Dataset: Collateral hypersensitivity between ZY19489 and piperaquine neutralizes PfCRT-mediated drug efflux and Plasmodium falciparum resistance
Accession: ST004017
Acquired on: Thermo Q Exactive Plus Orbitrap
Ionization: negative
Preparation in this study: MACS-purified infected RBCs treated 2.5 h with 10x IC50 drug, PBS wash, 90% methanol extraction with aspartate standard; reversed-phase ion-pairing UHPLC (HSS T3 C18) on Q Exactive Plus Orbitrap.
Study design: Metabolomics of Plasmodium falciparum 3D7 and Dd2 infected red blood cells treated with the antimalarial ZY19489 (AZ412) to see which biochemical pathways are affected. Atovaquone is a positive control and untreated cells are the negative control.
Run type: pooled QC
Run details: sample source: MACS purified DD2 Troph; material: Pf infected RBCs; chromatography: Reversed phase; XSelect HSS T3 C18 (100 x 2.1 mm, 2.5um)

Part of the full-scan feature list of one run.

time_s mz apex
1211 362.235 8.4e5
1211 257.166 1.1e6
1211 415.319 8.9e5
1212 263.213 7.7e6
1212 332.245 9.5e5
1213 428.874 9.9e5
1213 488.896 7.9e5
1213 391.274 7.6e5
1214 404.281 1.0e6
1215 371.329 9.1e6
1215 409.308 2.6e6
1215 277.145 8.1e5
1216 401.339 1.4e6
1216 341.318 7.8e5
1217 282.208 1.8e7
1217 342.229 8.4e6
1217 328.214 2.0e6
1217 299.234 1.9e6
1217 318.185 2.5e6
1217 335.211 1.3e6
1218 284.223 4.1e6
1218 324.219 2.8e6
1218 449.303 8.0e5
1218 368.245 9.5e5
1218 279.208 9.4e5
1219 358.260 9.7e5
1221 425.303 3.8e6
1221 554.527 1.1e6
1221 344.245 2.2e6
1221 332.224 2.2e6
1221 292.192 2.1e6
1221 361.271 7.3e5
1222 351.266 8.2e6
1224 393.277 1.3e6
1224 430.366 8.7e5
1225 356.245 3.6e6
1226 327.238 1.8e6
1226 394.308 1.3e6
1227 411.287 1.9e6
1228 326.234 1.7e7
